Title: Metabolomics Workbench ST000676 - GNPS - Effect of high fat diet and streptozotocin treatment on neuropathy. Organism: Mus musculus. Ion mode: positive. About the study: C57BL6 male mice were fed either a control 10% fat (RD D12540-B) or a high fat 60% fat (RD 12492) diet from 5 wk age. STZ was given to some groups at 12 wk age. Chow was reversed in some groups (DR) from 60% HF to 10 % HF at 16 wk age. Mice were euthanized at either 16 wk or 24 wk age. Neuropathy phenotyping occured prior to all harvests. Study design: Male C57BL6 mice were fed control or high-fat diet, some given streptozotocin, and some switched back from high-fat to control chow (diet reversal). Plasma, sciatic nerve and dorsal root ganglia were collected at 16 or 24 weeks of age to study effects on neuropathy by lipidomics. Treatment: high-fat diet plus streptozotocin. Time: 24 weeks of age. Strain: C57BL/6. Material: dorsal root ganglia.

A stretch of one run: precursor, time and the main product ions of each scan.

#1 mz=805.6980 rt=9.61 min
59.0630:8; 184.0728:3; 321.2072:12; 321.2233:3; 377.2325:3; 407.3170:9; 413.2699:4; 414.2736:12; 415.2759:5; 480.5512:4; 501.7029:2; 506.4198:3; 577.5236:2; 606.5486:2; 606.5808:2; 620.5698:4; 690.6498:100; 690.7025:2; 745.5925:37; 745.6522:2; 788.6174:8; 803.1024:5

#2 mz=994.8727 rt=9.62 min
264.2699:7; 401.2870:1; 548.5341:7; 558.5633:4; 566.5484:3; 576.5757:11; 594.5912:2; 934.5765:2; 934.6375:1; 936.7459:1; 976.8526:100; 994.8586:94

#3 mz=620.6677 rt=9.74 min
252.2679:20; 264.2690:100; 282.2799:14; 295.2303:4; 296.3045:5; 324.3203:7; 338.3447:4; 352.3629:9; 356.3595:7; 590.5852:31; 602.5902:91; 602.6808:5

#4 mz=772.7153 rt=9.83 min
257.2107:2; 382.4430:3; 494.5669:100; 515.4124:2; 543.4393:22

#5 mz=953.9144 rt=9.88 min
682.5153:25; 684.5309:9; 751.5920:8; 753.5990:7; 765.6061:12; 766.6085:47; 767.6234:14; 768.6255:13; 792.7028:6; 792.7377:8; 794.6122:11; 795.6100:51; 797.6240:63; 807.6438:13; 808.6508:39; 809.6636:9; 811.6022:23; 811.6339:7; 848.7997:47; 853.6514:49; 907.7349:54; 953.9033:100

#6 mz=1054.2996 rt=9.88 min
207.0328:1; 221.0825:2; 281.0486:5; 295.1000:2; 341.0208:4; 355.0678:14; 369.1316:1; 415.0273:1; 415.0438:1; 429.0890:7; 489.0512:1; 503.1021:4; 503.1222:3; 577.1313:1; 616.5833:1; 635.6169:1; 654.6440:1; 1035.9088:12; 1036.8594:1; 1036.9033:7; 1037.2366:1; 1054.2980:100

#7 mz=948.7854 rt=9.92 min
381.2961:1; 465.3928:2; 491.3705:3; 493.3879:15; 503.4107:7; 504.4170:2; 505.4265:4; 507.3613:1; 509.3817:2; 533.4183:1; 601.5168:6; 603.5309:16; 677.5574:1; 679.5741:2; 761.6527:2; 763.6659:5; 771.6084:1; 785.6645:4; 791.6693:2; 792.6665:4; 803.6962:7; 948.7839:100

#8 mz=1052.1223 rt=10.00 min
184.0743:2; 264.2698:2; 265.2695:1; 508.5807:97; 606.6248:2; 607.6196:2; 624.6240:3; 625.6296:7; 631.6270:1; 632.6219:2; 633.6306:4; 635.6506:1; 650.6535:2; 651.6321:1; 651.6558:1; 653.6616:1; 1033.9150:21; 1048.7863:1; 1052.1300:100

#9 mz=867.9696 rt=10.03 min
88.1191:9; 89.1182:9; 313.2569:7; 523.4589:27; 523.4839:18; 547.4880:15; 563.7900:100; 564.7950:61; 564.8108:18; 565.7943:60; 580.5266:16; 595.4433:13; 597.8669:22; 607.5379:13; 611.8682:34; 611.8869:43; 611.9140:15; 612.8909:28; 623.4913:13; 623.5195:29; 851.7465:15; 853.7496:8

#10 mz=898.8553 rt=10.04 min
261.2214:3; 262.2237:3; 263.2360:5; 264.2404:3; 337.2721:3; 338.2761:3; 339.2857:3; 508.5804:33; 574.4909:2; 597.4867:12; 598.4891:36; 599.4967:62; 600.5034:82; 601.5075:87; 602.5203:35; 603.5229:38; 626.5199:2; 627.5244:3; 863.7383:13; 880.7422:4; 881.7453:100; 895.9009:4

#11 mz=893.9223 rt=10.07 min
88.1139:52; 89.1165:16; 323.0990:21; 508.6016:26; 509.5671:17; 535.4801:17; 548.4697:11; 549.4848:73; 550.4796:28; 605.5442:10; 621.4990:35; 623.5305:16; 633.6227:9; 825.6768:38; 825.7101:49; 827.7063:28; 828.6694:100; 846.6509:13; 858.7119:77; 858.7411:25; 876.7349:31; 876.8004:14

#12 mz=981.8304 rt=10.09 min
88.1109:2; 102.1291:20; 103.0877:5; 103.1344:2; 184.0750:1; 820.7572:10; 823.6592:3; 825.6367:2; 825.6750:5; 835.6395:1; 837.6399:1; 839.6570:3; 851.7264:2; 876.8239:100; 881.7092:3; 899.6836:4; 935.7513:1; 935.7760:3; 946.8336:3

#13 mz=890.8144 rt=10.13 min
59.0641:1; 88.1140:16; 577.5274:1; 603.5286:1; 610.4755:1; 705.6717:1; 830.7141:1; 887.9070:1; 887.9514:1; 890.8047:100

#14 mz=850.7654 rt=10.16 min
264.2392:1; 548.4790:1; 549.4817:5; 550.4809:8; 551.4920:11; 552.4979:11; 553.5002:6; 574.4925:3; 575.4929:8; 576.4991:14; 577.5054:16; 578.5119:14; 579.5112:9; 580.5244:1; 602.5224:1; 603.5256:2; 604.5280:4; 605.5358:3; 815.7057:1; 833.7310:4; 848.0514:1; 850.7644:100

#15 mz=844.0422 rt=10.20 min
59.0609:3; 184.0744:95; 492.4308:37; 523.6003:19; 549.4752:20; 573.4634:100; 573.5074:60; 577.5284:80; 601.5158:10; 659.5746:32; 659.6174:21; 841.2018:48

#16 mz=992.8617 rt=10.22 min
88.1135:10; 111.0934:1; 602.5426:2; 974.8422:1; 992.8516:100

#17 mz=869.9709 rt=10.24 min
59.0603:9; 184.0722:52; 207.9864:8; 317.2395:9; 325.2740:9; 522.6087:7; 523.4875:20; 571.4720:40; 573.4894:82; 575.5047:77; 589.5197:13; 590.5397:17; 591.5245:17; 597.4954:73; 598.4756:17; 599.5027:100; 601.5145:9; 602.4980:17; 782.5681:10; 852.6732:26; 855.7258:26; 855.7555:10

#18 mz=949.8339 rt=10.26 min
311.2358:5; 313.2539:6; 339.2898:8; 340.2945:5; 575.5007:4; 576.5036:6; 601.5181:59; 602.5210:100; 603.5334:49; 604.5352:89; 626.5202:6; 627.5362:9; 628.5377:19; 649.5138:34; 650.5187:75; 651.5316:12; 652.5340:31; 676.5349:5; 914.7584:5; 932.7775:73; 946.7708:7

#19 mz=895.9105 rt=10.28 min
88.1134:43; 89.1163:20; 184.0784:9; 311.2443:15; 313.2610:12; 550.4984:22; 551.5040:100; 575.5083:22; 592.8377:26; 593.8536:9; 599.4984:40; 615.5278:14; 623.4926:33; 623.5134:43; 712.6140:12; 829.7094:16; 830.6285:11; 836.6144:23; 860.7391:21; 879.7104:36; 879.7319:9; 881.7704:14

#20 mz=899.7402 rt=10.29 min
261.2212:5; 263.2362:6; 339.2888:6; 340.2925:4; 575.5025:9; 576.5062:14; 577.5178:5; 578.5209:9; 597.4865:7; 598.4895:12; 599.5011:66; 600.5041:90; 601.5162:73; 602.5192:96; 603.5341:26; 604.5353:45; 625.5170:8; 626.5215:17; 628.5362:5; 864.7498:15; 882.7590:100; 896.9092:7

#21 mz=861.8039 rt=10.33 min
561.4861:31; 562.4874:65; 563.5022:42; 564.5051:100; 566.5236:9; 573.4907:8; 574.4888:28; 575.5042:39; 576.5087:85; 577.5181:6; 578.5197:11; 587.5031:36; 588.5044:82; 589.5192:18; 590.5182:39; 601.5100:14; 602.5237:44; 603.5298:8; 604.5349:19; 616.5470:5; 676.6303:9; 844.7475:26

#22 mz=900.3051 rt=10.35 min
263.2376:2; 265.2532:2; 287.2368:2; 339.2896:3; 575.5028:2; 576.5036:2; 577.5159:11; 578.5213:20; 579.5233:6; 599.4991:9; 600.5057:19; 601.5178:100; 602.5207:23; 603.5319:47; 604.5423:3; 625.5198:3; 626.5205:6; 627.5231:3; 629.5466:1; 864.7486:1; 882.7480:13; 883.7678:18

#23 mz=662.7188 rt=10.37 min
85.1023:1; 284.2968:9; 312.3293:1; 340.3549:12; 340.3911:1; 536.6052:3; 536.6306:1; 537.6131:12; 539.6019:1; 550.5673:1; 660.6108:1; 662.7136:100

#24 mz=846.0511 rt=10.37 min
184.0753:17; 185.0710:7; 536.5981:41; 536.6307:23; 537.6190:19; 547.4775:16; 549.5025:18; 573.4598:8; 573.4970:20; 574.4861:4; 575.5028:26; 660.5715:26; 661.6062:100; 829.7481:5

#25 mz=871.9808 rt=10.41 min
184.0726:100; 185.0769:11; 263.2345:7; 536.5878:10; 551.4991:17; 573.4840:96; 574.4791:21; 574.4991:37; 575.4908:83; 575.5156:32; 576.4948:22; 577.5040:41; 593.6703:10; 599.5029:85; 601.5086:43; 601.5312:48; 686.6301:13; 687.6212:36; 854.6963:17; 854.7499:17; 855.7344:13; 855.7715:13

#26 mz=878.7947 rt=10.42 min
575.4996:1; 576.5052:5; 577.5073:13; 578.5131:19; 579.5187:17; 580.5250:11; 581.5287:7; 601.5193:1; 602.5201:3; 603.5209:10; 604.5272:15; 605.5294:11; 606.5457:2; 607.5472:2; 861.7687:5; 878.7979:100

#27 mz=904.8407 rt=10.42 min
264.2400:1; 265.2476:2; 266.2557:1; 340.2913:2; 601.5145:7; 602.5216:31; 603.5260:72; 604.5294:100; 605.5353:84; 606.5446:44; 607.5461:28; 869.7771:3; 886.7825:2; 887.7873:30; 901.9196:2

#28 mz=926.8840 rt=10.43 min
263.2375:3; 265.2530:2; 289.2514:2; 291.2688:2; 337.2743:2; 339.2897:3; 536.6126:21; 553.4966:1; 578.5207:2; 579.5251:1; 599.5026:29; 601.5173:84; 603.5332:23; 604.5331:2; 605.5416:2; 625.5178:2; 627.5327:100; 629.5484:94; 631.5640:5; 891.7805:9; 909.7896:79; 923.8456:4

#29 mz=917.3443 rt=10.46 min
611.8796:6; 612.8855:68; 613.8920:42; 614.8914:4; 917.3457:100

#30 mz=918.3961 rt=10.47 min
611.9094:1; 612.8854:13; 613.8914:100; 614.8956:13

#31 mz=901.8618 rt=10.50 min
263.2379:5; 264.2415:2; 265.2532:4; 266.2565:2; 339.2911:5; 340.2939:3; 576.5071:3; 577.5185:5; 578.5235:9; 599.5040:10; 600.5081:19; 601.5184:77; 602.5216:100; 603.5346:53; 604.5369:73; 605.5516:4; 606.5532:7; 627.5352:4; 628.5394:9; 866.7704:8; 884.7786:54; 898.9232:5

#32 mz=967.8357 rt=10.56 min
59.0637:3; 577.5084:2; 603.5397:9; 603.5865:2; 866.7966:7; 881.7388:3; 882.7642:89; 883.7548:2; 885.7678:3; 885.8082:1; 907.7701:30; 909.7797:15; 909.8054:6; 923.7527:3; 967.8369:100

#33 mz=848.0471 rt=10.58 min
184.0738:10; 313.2875:6; 548.4902:58; 549.4913:36; 550.4969:35; 551.4842:8; 551.5046:13; 573.4719:20; 573.4931:13; 574.4964:20; 575.5042:100; 576.5038:45; 576.5281:19; 577.5011:24; 577.5330:7; 602.5242:17; 603.5356:11; 662.6107:61; 662.6532:4; 760.8209:12; 761.5674:6; 830.7375:3

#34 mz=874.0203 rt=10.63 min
184.0732:53; 185.0780:7; 573.4814:11; 573.5044:5; 574.4904:39; 575.5047:100; 576.5058:80; 577.5210:45; 578.5275:6; 591.5356:8; 599.5063:22; 600.5096:36; 601.5171:70; 602.5218:34; 603.5376:21; 688.6372:8; 689.6445:50; 856.7408:19; 857.7642:7

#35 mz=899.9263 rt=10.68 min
578.5237:6; 599.5009:33; 600.5070:68; 601.5177:71; 602.5213:100; 603.5326:19; 604.5354:10; 617.5560:6; 626.5238:4; 864.7482:6; 882.7615:56; 883.7739:3; 899.9328:4

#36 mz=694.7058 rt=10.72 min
95.0860:1; 137.1340:1; 253.2565:2; 263.2687:2; 281.2815:5; 282.3150:3; 300.3222:1; 319.3387:4; 323.3333:9; 337.3446:8; 338.3761:3; 369.3488:1; 370.3503:3; 379.3912:13; 407.2539:2; 577.6899:2; 579.5327:100; 606.6475:2; 606.6745:2; 634.6570:3; 676.6967:32; 694.7066:100

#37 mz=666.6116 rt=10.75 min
95.0869:1; 135.1204:2; 147.1152:1; 161.1350:1; 201.1757:1; 215.1765:2; 243.2034:3; 247.2562:2; 259.2452:3; 264.2697:8; 282.2777:2; 287.2762:2; 311.2923:3; 356.3875:2; 369.3522:99; 497.2883:1; 551.5075:3; 564.6428:12; 565.6469:100; 630.6223:7; 648.6303:27; 649.6506:2

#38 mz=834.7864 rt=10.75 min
184.0733:2; 535.5060:16; 537.5241:96; 547.4723:2; 549.4789:2; 549.4928:1; 551.5091:1; 561.5200:79; 563.5386:26; 564.6201:2; 564.6493:4; 565.6563:1; 575.5010:25; 577.5017:3; 577.5468:2; 589.5400:5; 591.5741:2; 649.5423:3; 661.6075:1; 747.5005:1; 817.7622:18; 834.7855:100

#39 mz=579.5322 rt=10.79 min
57.0728:1; 267.2686:1; 284.3271:1; 285.3299:1; 299.3171:1; 301.1408:20; 312.3630:1; 313.3645:1; 341.3900:1; 577.6915:1; 577.7979:1; 579.5341:100

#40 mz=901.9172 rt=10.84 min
184.0732:1; 263.2397:1; 339.2847:1; 578.5194:1; 600.5043:2; 601.5191:45; 602.5217:100; 603.5351:33; 604.5375:47; 605.5556:2; 866.7699:3; 884.7748:21

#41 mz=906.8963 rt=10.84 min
265.2526:3; 266.2560:2; 267.2663:1; 341.3019:1; 342.3104:1; 576.5027:2; 577.5172:4; 578.5220:5; 579.5255:5; 603.5355:31; 604.5383:80; 605.5432:98; 606.5531:96; 607.5566:100; 608.5712:11; 609.5718:12; 631.5666:2; 632.5691:6; 633.5737:8; 871.8033:1; 889.8165:11; 903.9353:4

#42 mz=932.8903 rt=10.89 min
601.5187:4; 602.5164:18; 603.5270:33; 604.5353:48; 605.5383:51; 606.5490:10; 607.5521:10; 609.5735:2; 629.5473:5; 630.5486:21; 631.5594:42; 632.5671:82; 633.5694:100; 634.5801:21; 635.5809:24; 897.8036:2; 915.8242:18; 929.8741:2

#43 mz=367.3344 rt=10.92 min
88.1134:100; 89.1166:35; 280.0986:1; 322.3073:3; 367.3337:9

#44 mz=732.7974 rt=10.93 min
163.1450:1; 184.0744:5; 265.2381:1; 282.3088:1; 301.2848:2; 312.3271:3; 339.2922:16; 340.2936:20; 340.3535:3; 340.3672:2; 341.2950:11; 369.3469:1; 383.3683:14; 392.2923:6; 393.2939:8; 394.2994:5; 714.5678:1; 715.6088:1; 715.6333:1; 715.6624:1; 715.7334:2; 732.7950:100

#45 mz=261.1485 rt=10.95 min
71.9538:3; 98.9762:100; 99.9826:33; 158.9974:23; 159.0359:21; 160.0152:42; 177.0598:20; 201.0630:16; 226.1382:6

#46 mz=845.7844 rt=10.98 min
184.0742:22; 185.0785:4; 546.5312:5; 547.5484:5; 548.5427:11; 563.5353:24; 565.5535:19; 573.5720:5; 574.4941:7; 574.5533:5; 589.5471:14; 599.5050:4; 614.5728:10; 630.5917:5; 631.5989:8; 659.5820:4; 660.5992:22; 743.6110:4; 744.8008:4; 828.6783:5; 828.7260:9; 845.7934:100

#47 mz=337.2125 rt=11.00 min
58.8886:2; 59.0633:100; 81.0788:1; 88.1124:1; 254.1499:8; 279.0895:4; 337.2107:53

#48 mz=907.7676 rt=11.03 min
265.2522:1; 577.5189:6; 578.5211:10; 579.5349:1; 580.5364:2; 605.5492:63; 606.5527:100; 607.5644:29; 608.5676:53; 633.5801:5; 634.5834:12; 890.8231:2; 904.9478:2

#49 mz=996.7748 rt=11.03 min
592.6840:1; 599.5057:1; 605.5487:2; 606.5630:2; 608.5933:1; 697.6174:1; 699.6354:1; 911.7950:48; 914.8103:1; 938.8254:26; 952.8289:1; 996.7812:100

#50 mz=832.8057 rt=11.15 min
184.0732:1; 257.2466:1; 533.5300:7; 535.5423:47; 559.5433:31; 561.5618:6; 587.5722:1; 589.5879:1; 592.6773:1; 647.5744:1; 647.6077:3; 689.6706:1; 691.6514:1; 717.6667:3; 774.5408:1; 774.8349:3; 774.8700:1; 814.8794:1; 815.7946:2; 815.8658:1; 830.1580:1; 832.8077:100

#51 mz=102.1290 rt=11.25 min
53.0053:1; 57.0737:2; 58.0675:13; 60.0474:66; 60.0842:33; 60.9361:1; 72.0832:2; 74.0978:7; 84.0843:2; 102.1281:100

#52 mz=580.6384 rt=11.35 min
254.2857:4; 282.3134:3; 296.3272:1; 300.1887:1; 300.3264:4; 301.1402:57; 302.1425:58; 338.3779:5; 342.3704:2; 356.3849:2; 366.4009:1; 384.4170:28; 408.4580:1; 426.4662:41; 492.5522:5; 510.5493:1; 534.5961:1; 580.6383:100

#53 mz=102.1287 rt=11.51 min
53.0056:1; 57.0723:3; 58.0681:12; 60.0473:50; 60.0842:37; 61.0687:1; 72.0826:2; 74.0979:7; 84.0813:1; 102.1285:100

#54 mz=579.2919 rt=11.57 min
301.1408:100; 579.2892:20

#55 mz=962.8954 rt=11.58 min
549.4724:10; 549.4901:16; 577.5219:65; 605.5458:19; 606.7022:6; 661.6127:29; 663.6290:62; 677.6402:7; 689.6445:100; 690.6433:9; 691.6577:75; 705.6779:8; 717.6666:8; 877.7125:14; 877.7541:9; 880.7414:21; 885.5135:8; 902.9788:8; 927.7724:23; 927.9398:12; 945.7664:6; 945.8113:7

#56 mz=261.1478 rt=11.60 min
88.1084:11; 98.9750:100; 99.9779:26; 133.9824:24; 140.0018:17; 140.9739:9; 140.9982:15; 141.0036:19; 158.9989:33; 159.0195:10; 159.0344:17; 160.0009:40; 160.0351:35; 178.0562:21; 200.9420:15; 200.9751:18; 201.0351:12; 201.0632:29; 226.0661:12; 226.1892:27; 242.9773:34; 243.1047:27

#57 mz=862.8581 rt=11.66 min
519.5028:3; 533.5285:12; 533.5723:2; 535.5456:3; 547.5375:4; 561.5569:2; 563.5004:3; 563.5687:15; 565.5099:2; 577.5842:2; 589.5623:2; 589.5868:12; 591.6081:51; 603.5253:2; 675.6008:2; 676.6119:3; 677.6317:10; 689.6439:4; 775.5111:3; 803.6652:2; 845.8477:5; 862.8582:100

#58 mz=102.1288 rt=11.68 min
53.0064:1; 57.0737:2; 58.0683:11; 59.8999:1; 60.0476:68; 60.0841:31; 61.0665:1; 72.0837:2; 74.0985:7; 84.0826:1; 102.1282:100

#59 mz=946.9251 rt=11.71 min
561.5170:2; 577.5191:3; 603.5403:3; 617.5836:2; 619.6019:28; 621.6312:1; 631.5797:1; 645.5915:2; 645.6243:3; 647.6288:57; 649.6516:7; 659.5877:2; 671.4935:1; 673.6520:29; 675.6461:1; 675.6707:3; 687.6254:1; 843.0906:1; 886.8104:1; 929.8861:15; 929.9722:3; 946.9146:100

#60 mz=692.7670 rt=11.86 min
244.2641:3; 272.2950:2; 282.3158:4; 286.3109:2; 300.3260:2; 301.1416:13; 302.1444:8; 310.3449:1; 312.3632:1; 328.3589:2; 413.2667:27; 414.2694:40; 520.5813:1; 577.5191:28; 604.6849:1; 675.4965:1; 692.7616:100

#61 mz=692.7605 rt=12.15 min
300.3261:3; 301.1402:11; 302.1439:7; 310.3492:2; 328.3584:93; 356.3907:7; 370.4080:6; 412.4548:2; 413.2665:22; 414.2704:34; 454.4930:3; 496.5433:1; 538.5969:5; 577.5186:19; 675.4911:1; 692.7640:100

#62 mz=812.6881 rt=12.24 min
184.0737:17; 207.9977:55; 264.2674:18; 605.5479:34; 614.6250:15; 627.5305:87; 629.5970:6; 632.6318:47; 650.6409:14; 725.5072:17; 752.8097:6; 753.5442:6; 753.5978:5; 754.5408:5; 794.6857:100
